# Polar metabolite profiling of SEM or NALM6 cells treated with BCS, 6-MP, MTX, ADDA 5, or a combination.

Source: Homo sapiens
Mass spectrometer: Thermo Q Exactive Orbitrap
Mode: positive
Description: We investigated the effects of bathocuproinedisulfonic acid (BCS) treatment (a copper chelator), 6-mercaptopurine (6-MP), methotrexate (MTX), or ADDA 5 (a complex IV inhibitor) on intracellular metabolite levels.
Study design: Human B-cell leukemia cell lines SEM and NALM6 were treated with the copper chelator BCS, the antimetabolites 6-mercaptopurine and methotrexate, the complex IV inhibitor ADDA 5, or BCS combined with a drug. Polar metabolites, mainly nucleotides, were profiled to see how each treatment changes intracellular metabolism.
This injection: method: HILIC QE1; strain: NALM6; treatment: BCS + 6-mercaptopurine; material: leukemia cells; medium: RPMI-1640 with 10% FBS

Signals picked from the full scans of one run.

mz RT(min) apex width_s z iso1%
297.069 6.74 2.6e5 37 - -
308.097 6.74 2.6e5 42 - -
373.124 6.74 2.6e5 14 - -
378.103 6.74 2.5e5 13 - -
330.129 6.74 2.3e5 54 - -
322.113 6.74 2.3e5 54 - -
110.023 6.74 2.2e5 26 - -
240.050 6.74 2.2e5 48 - -
118.050 6.74 2.0e5 75 - -
362.156 6.74 1.9e5 38 - -
406.070 6.74 1.9e5 11 - -
403.118 6.74 1.9e5 24 - -
206.066 6.74 1.9e5 26 - -
227.102 6.74 1.9e5 53 - -
301.048 6.74 1.8e5 11 - -
272.076 6.74 1.8e5 29 - -
680.479 6.74 1.7e5 16 - -
399.102 6.74 1.6e5 16 - -
274.055 6.74 1.5e5 8 - -
194.117 6.74 1.4e5 16 - -
126.066 6.74 1.3e5 53 - -
506.256 6.77 3.2e5 51 - -
237.108 6.77 3.0e5 21 - -
166.050 6.77 2.3e5 77 - -
356.167 6.77 1.9e5 43 - -
209.003 6.80 2.2e5 19 - -
335.108 6.80 1.8e5 32 - -
261.071 6.82 3.8e5 27 - -
354.083 6.82 3.5e5 18 - -
381.053 6.82 3.2e5 19 - -
331.044 6.82 1.8e5 14 - -
100.039 6.85 1.1e5 16 - -
146.081 6.90 2.3e5 26 - -
381.038 6.90 1.8e5 18 - -
124.081 6.93 7.4e5 19 - -
265.102 6.93 4.9e5 32 - -
314.097 6.93 4.9e5 29 - -
228.061 6.93 4.1e5 22 - -
345.103 6.93 3.7e5 19 - -
488.150 6.93 1.9e5 35 - -
397.072 6.93 1.5e5 11 - -
431.093 6.93 1.5e5 24 - -
352.320 6.93 1.4e5 29 - -
298.053 6.93 1.4e5 26 - -
154.061 6.93 1.2e5 31 - -
250.118 6.93 1.0e5 16 - -
160.097 6.93 1.0e5 13 - -
238.092 6.96 9.3e5 34 - -
349.076 6.96 5.4e5 21 - -
248.124 6.96 3.3e5 38 - -
385.135 6.96 2.8e5 26 - -
262.103 6.96 2.0e5 40 - -
88.112 6.98 3.0e5 38 - -
371.058 6.98 1.8e5 16 - -
223.092 6.98 1.6e5 27 - -
150.127 6.98 1.2e5 29 - -
85.028 6.98 9.7e4 16 - -
140.082 7.01 6.9e5 11 - -
139.074 7.01 3.3e5 10 - -
163.097 7.01 3.3e5 10 - -
313.150 7.01 1.6e5 21 - -
125.092 7.01 1.3e5 16 - -
85.076 7.01 1.2e5 10 - -
282.117 7.01 1.2e5 16 - -
95.060 7.01 1.1e5 11 - -
205.068 7.04 5.3e5 16 - -
294.069 7.04 2.2e5 18 - -
305.069 7.04 1.8e5 26 - -
320.080 7.04 1.7e5 16 - -
272.087 7.06 8.7e5 23 - -
208.081 7.06 6.8e5 40 - -
263.087 7.06 5.0e5 35 - -
319.124 7.06 4.7e5 18 - -
391.134 7.06 3.2e5 23 - -
348.139 7.06 2.2e5 19 - -
360.139 7.06 1.6e5 14 - -
304.102 7.06 9.7e4 21 - -
366.132 7.09 5.7e5 23 1 21
224.066 7.09 4.6e5 19 - -
274.092 7.09 3.4e5 27 - -
243.061 7.09 2.7e5 21 - -
349.124 7.09 2.6e5 80 - -
254.077 7.09 1.7e5 19 - -
428.075 7.09 1.5e5 19 - -
206.056 7.09 1.4e5 21 - -
146.980 7.09 1.4e5 15 - -
360.092 7.09 1.4e5 29 - -
190.097 7.09 1.3e5 16 - -
246.108 7.09 1.2e5 18 - -
182.044 7.09 1.2e5 31 - -
378.169 7.09 1.1e5 21 - -
267.118 7.09 9.3e4 21 - -
206.102 7.12 7.1e5 31 - -
332.145 7.12 2.4e5 29 - -
346.124 7.12 2.0e5 50 - -
260.087 7.12 1.5e5 24 - -
174.087 7.12 1.5e5 21 - -
316.102 7.12 1.5e5 24 - -
375.103 7.12 1.2e5 26 - -
519.259 7.12 1.1e5 11 - -
147.091 7.12 1.1e5 19 - -
226.070 7.12 9.7e4 8 - -
209.055 7.12 8.6e4 10 - -
194.066 7.14 8.5e5 37 - -
344.108 7.14 3.0e5 15 - -
214.032 7.14 3.0e5 29 - -
390.114 7.14 2.1e5 23 - -
332.095 7.14 2.1e5 26 - -
340.077 7.14 1.9e5 18 - -
188.091 7.14 1.2e5 29 - -
200.103 7.14 1.1e5 11 - -
253.081 7.17 1.1e5 18 - -
330.336 7.20 9.7e4 16 - -
202.090 7.22 1.3e5 13 - -
392.118 7.25 6.3e5 27 - -
188.055 7.25 3.8e5 32 - -
334.075 7.25 1.4e5 18 - -
312.092 7.25 1.3e5 11 - -
124.093 7.28 4.8e5 8 - -
124.072 7.28 1.5e5 19 - -
290.240 7.28 9.5e4 11 - -
411.120 7.36 4.2e5 8 - -
284.106 7.36 3.2e5 10 - -
456.070 7.36 2.5e5 53 - -
76.039 7.36 2.4e5 45 - -
258.083 7.36 1.7e5 11 - -
102.091 7.36 8.8e4 13 - -
124.999 7.39 7.2e5 10 - -
127.050 7.39 4.4e5 24 - -
132.060 7.39 3.2e5 8 - -
432.124 7.39 3.1e5 13 - -
258.132 7.39 3.0e5 13 - -
203.055 7.39 2.9e5 16 - -
337.087 7.39 1.9e5 16 - -
98.984 7.39 1.5e5 11 - -
216.050 7.39 1.4e5 21 - -
78.067 7.41 3.6e5 24 - -
255.058 7.41 2.4e5 8 - -
258.219 7.41 2.4e5 21 - -
133.062 7.41 1.5e5 8 - -
177.043 7.44 9.3e5 18 - -
259.107 7.44 9.3e5 19 - -
197.055 7.44 9.2e5 10 - -
719.057 7.44 7.1e5 16 - -
342.044 7.44 6.1e5 18 - -
251.123 7.44 5.4e5 19 - -
364.134 7.44 5.1e5 16 - -
315.081 7.44 4.9e5 11 - -
107.065 7.44 4.8e5 21 - -
135.095 7.44 3.4e5 14 - -
432.143 7.44 3.3e5 16 - -
287.043 7.44 3.1e5 18 - -
352.123 7.44 3.0e5 19 - -
170.044 7.44 2.7e5 18 - -
86.096 7.44 2.6e5 10 - -
395.046 7.44 2.6e5 13 - -
294.101 7.44 2.6e5 19 - -
210.060 7.44 2.5e5 21 - -
204.050 7.44 2.4e5 26 - -
181.049 7.44 2.4e5 16 - -
721.053 7.44 2.3e5 16 - -
476.140 7.44 2.2e5 21 - -
429.125 7.44 1.8e5 34 - -
342.102 7.44 1.8e5 14 - -
240.050 7.44 1.7e5 16 - -
268.129 7.44 1.6e5 47 - -
170.081 7.44 1.5e5 55 - -
299.086 7.44 1.5e5 19 - -
151.050 7.44 1.4e5 14 - -
226.082 7.44 1.3e5 11 - -
330.129 7.44 1.2e5 11 - -
291.118 7.44 1.2e5 11 - -
336.053 7.47 8.7e5 16 - -
186.059 7.47 8.1e5 18 - -
390.060 7.47 6.3e5 21 - -
285.046 7.47 5.5e5 18 - -
205.070 7.47 4.0e5 14 - -
232.042 7.47 3.4e5 18 - -
132.036 7.47 3.2e5 16 - -
121.039 7.47 3.1e5 19 - -
391.053 7.47 3.0e5 16 - -
395.015 7.47 2.9e5 16 - -
97.028 7.47 2.8e5 16 - -
297.069 7.47 2.1e5 18 - -
714.063 7.47 1.9e5 11 - -
283.049 7.49 3.8e5 16 - -
124.039 7.49 1.2e5 35 - -
179.040 7.52 7.6e5 18 - -
82.052 7.52 5.4e5 14 - -
124.050 7.52 4.2e5 11 - -
124.124 7.52 4.2e5 5 - -
124.094 7.52 3.9e5 14 - -
132.085 7.52 2.8e5 14 - -
204.063 7.52 2.7e5 19 - -
270.148 7.52 2.1e5 21 - -
405.209 7.52 1.8e5 11 - -
227.066 7.55 9.1e5 19 - -
314.108 7.55 8.4e5 11 - -
305.097 7.55 6.5e5 19 - -
199.060 7.55 6.3e5 14 - -
